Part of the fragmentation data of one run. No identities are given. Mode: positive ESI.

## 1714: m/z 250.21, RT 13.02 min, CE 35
strong (>30%): 114.97 173.04
medium (5-30%): 100.94 117.07 174.09 175.06 231.03

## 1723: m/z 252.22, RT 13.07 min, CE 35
strong (>30%): 207.16
medium (5-30%): 208.16

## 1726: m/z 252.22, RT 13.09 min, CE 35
strong (>30%): 207.07
medium (5-30%): 208.12
weak (<5%): 235.20

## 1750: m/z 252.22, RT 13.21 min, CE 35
strong (>30%): 207.05
medium (5-30%): 208.01

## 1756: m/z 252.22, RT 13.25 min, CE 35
strong (>30%): 207.12
medium (5-30%): 208.17
weak (<5%): 235.15

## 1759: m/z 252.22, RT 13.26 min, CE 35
strong (>30%): 207.10
medium (5-30%): 208.22

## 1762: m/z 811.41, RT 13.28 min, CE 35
strong (>30%): 605.10 699.00 764.04 765.65
medium (5-30%): 607.34 629.84 633.12 667.31 670.97 697.35 710.28 719.82 722.88 742.81 754.71 774.24 774.91 794.23

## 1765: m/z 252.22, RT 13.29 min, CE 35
strong (>30%): 207.06
medium (5-30%): 208.19

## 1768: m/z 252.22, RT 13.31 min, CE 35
strong (>30%): 207.07
medium (5-30%): 208.09

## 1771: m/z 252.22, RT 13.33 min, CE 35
strong (>30%): 207.07
medium (5-30%): 208.10

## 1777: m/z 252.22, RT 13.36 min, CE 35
strong (>30%): 207.10
medium (5-30%): 208.15

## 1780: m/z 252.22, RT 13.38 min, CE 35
strong (>30%): 207.04
medium (5-30%): 208.02

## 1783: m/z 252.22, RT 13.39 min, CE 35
strong (>30%): 207.11
medium (5-30%): 208.11

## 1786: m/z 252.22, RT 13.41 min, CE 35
strong (>30%): 207.08
medium (5-30%): 208.15

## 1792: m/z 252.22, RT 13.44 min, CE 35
strong (>30%): 207.13
medium (5-30%): 208.13

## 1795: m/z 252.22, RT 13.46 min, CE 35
strong (>30%): 207.09
medium (5-30%): 208.16

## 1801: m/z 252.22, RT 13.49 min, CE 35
strong (>30%): 207.04
medium (5-30%): 208.14

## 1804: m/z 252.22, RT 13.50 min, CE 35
strong (>30%): 207.10
medium (5-30%): 208.10

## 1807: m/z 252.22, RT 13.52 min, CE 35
strong (>30%): 207.09
medium (5-30%): 208.22

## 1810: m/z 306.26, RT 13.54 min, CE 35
strong (>30%): 288.97
medium (5-30%): 144.96 216.83 258.96 263.86 265.03 287.17 288.31
weak (<5%): 216.05 261.08 290.02

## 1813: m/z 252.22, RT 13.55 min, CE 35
strong (>30%): 207.03
medium (5-30%): 208.09

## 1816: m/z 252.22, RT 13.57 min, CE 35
strong (>30%): 207.10
medium (5-30%): 208.18

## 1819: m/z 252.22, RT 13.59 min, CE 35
strong (>30%): 207.11
medium (5-30%): 208.19

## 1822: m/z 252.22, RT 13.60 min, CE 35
strong (>30%): 207.06
medium (5-30%): 208.18
weak (<5%): 235.03

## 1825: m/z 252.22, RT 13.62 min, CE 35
strong (>30%): 207.04
medium (5-30%): 208.04

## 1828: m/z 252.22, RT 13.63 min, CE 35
strong (>30%): 207.10
medium (5-30%): 208.11

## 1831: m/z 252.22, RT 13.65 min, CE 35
strong (>30%): 207.07
medium (5-30%): 208.07
weak (<5%): 234.98

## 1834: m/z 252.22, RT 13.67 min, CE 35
strong (>30%): 207.06
medium (5-30%): 208.05

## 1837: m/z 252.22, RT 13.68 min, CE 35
strong (>30%): 207.06
medium (5-30%): 208.11

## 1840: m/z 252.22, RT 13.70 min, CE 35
strong (>30%): 207.06
medium (5-30%): 208.12

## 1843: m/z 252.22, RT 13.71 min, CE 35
strong (>30%): 207.09
medium (5-30%): 208.22

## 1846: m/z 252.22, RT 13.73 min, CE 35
strong (>30%): 207.08
medium (5-30%): 208.07

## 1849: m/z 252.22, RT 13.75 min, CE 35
strong (>30%): 207.05
medium (5-30%): 208.05

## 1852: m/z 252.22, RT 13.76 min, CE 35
strong (>30%): 207.09
medium (5-30%): 208.17

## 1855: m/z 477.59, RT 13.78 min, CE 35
strong (>30%): 363.35 372.42 387.30 390.95 430.08 431.12 432.02 433.04 436.08 437.03 457.96 459.14 460.24
medium (5-30%): 282.09 414.31 441.23 449.56 456.40

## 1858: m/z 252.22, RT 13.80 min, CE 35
strong (>30%): 207.07
medium (5-30%): 208.21

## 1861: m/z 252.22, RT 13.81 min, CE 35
strong (>30%): 207.03
medium (5-30%): 208.06

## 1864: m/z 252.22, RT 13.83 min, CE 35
strong (>30%): 207.10
medium (5-30%): 208.09

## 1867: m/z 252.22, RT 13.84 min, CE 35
strong (>30%): 207.05
medium (5-30%): 208.12

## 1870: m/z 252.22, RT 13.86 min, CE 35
strong (>30%): 207.08
medium (5-30%): 208.16

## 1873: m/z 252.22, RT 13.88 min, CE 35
strong (>30%): 207.12
medium (5-30%): 208.23

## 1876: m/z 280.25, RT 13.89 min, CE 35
strong (>30%): 130.08 149.01 204.89
medium (5-30%): 167.05 205.96 233.17 234.12 235.14 238.04 239.03 249.14 261.27 262.08 263.14
weak (<5%): 150.06 223.06 237.37 245.31

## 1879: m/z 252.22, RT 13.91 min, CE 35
strong (>30%): 207.05
medium (5-30%): 208.08

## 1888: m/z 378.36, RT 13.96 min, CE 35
strong (>30%): 130.08
medium (5-30%): 360.99
weak (<5%): 336.97 359.10 360.32

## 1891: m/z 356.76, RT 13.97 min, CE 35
strong (>30%): 293.11 311.16 314.84 315.83 338.28 339.04
medium (5-30%): 130.11 175.22 239.00 289.03 297.19 309.12 310.07 312.20 316.96 326.98 337.11 339.97

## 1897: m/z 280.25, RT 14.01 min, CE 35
strong (>30%): 204.86 232.97
medium (5-30%): 130.17 148.98 167.08 206.02 234.00 235.05 237.96 239.09 249.14 261.17 263.19
weak (<5%): 245.26 262.25

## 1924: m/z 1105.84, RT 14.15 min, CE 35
strong (>30%): 537.27 831.29 914.95 931.78 935.08 968.73 991.84 992.49 1039.78 1043.30 1056.21 1059.26
medium (5-30%): 868.69 1085.45

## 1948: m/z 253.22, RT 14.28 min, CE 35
strong (>30%): 207.10
medium (5-30%): 208.14

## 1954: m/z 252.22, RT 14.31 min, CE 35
strong (>30%): 207.08
medium (5-30%): 208.21

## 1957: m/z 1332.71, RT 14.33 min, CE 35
strong (>30%): 827.92 1085.91 1263.79 1284.20
medium (5-30%): 654.44 1266.06

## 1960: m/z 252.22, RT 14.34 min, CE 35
strong (>30%): 207.10
medium (5-30%): 208.20

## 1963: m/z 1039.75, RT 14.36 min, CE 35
strong (>30%): 914.54 989.00
medium (5-30%): 980.59 992.95 1002.42 1003.15 1012.62 1020.82

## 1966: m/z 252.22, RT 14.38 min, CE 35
strong (>30%): 207.07
medium (5-30%): 208.20

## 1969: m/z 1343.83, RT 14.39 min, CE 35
strong (>30%): 919.34 1239.55 1243.88 1278.60 1301.01

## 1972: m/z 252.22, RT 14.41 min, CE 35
strong (>30%): 207.12
medium (5-30%): 208.14

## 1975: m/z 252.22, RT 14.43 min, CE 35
strong (>30%): 207.03
medium (5-30%): 208.08

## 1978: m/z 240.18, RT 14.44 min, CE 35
strong (>30%): 195.05
medium (5-30%): 196.10
weak (<5%): 223.02

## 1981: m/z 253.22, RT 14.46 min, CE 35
strong (>30%): 207.06
medium (5-30%): 208.19

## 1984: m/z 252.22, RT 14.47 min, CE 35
strong (>30%): 207.06
medium (5-30%): 208.04

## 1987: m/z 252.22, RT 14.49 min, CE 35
strong (>30%): 207.07
medium (5-30%): 208.08

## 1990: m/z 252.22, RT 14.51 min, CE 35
strong (>30%): 207.10
medium (5-30%): 208.18

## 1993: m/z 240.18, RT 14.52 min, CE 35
strong (>30%): 195.09
medium (5-30%): 196.18

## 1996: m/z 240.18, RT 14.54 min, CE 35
strong (>30%): 195.06
medium (5-30%): 196.16

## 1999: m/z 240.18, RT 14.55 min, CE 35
strong (>30%): 195.10
medium (5-30%): 196.16

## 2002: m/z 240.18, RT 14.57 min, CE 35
strong (>30%): 195.06
medium (5-30%): 196.12

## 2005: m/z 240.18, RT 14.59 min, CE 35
strong (>30%): 195.05
medium (5-30%): 196.12

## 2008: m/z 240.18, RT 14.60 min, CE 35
strong (>30%): 195.11
medium (5-30%): 196.18

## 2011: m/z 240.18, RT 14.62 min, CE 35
strong (>30%): 195.09
medium (5-30%): 196.09

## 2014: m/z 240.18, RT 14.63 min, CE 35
strong (>30%): 195.09
medium (5-30%): 196.18

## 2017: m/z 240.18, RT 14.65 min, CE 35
strong (>30%): 195.14
medium (5-30%): 196.11

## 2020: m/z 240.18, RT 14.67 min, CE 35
strong (>30%): 195.08
medium (5-30%): 196.07

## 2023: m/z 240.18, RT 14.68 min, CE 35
strong (>30%): 195.11
medium (5-30%): 196.17

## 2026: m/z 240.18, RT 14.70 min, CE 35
strong (>30%): 195.14
medium (5-30%): 196.10

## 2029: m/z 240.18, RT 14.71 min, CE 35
strong (>30%): 195.12
medium (5-30%): 196.18

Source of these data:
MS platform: LTQ-FT (Thermo Fisher Scientific)
Sample: a blank or control run
Title: Lotus japonicus flower metabolite analysis
Accession: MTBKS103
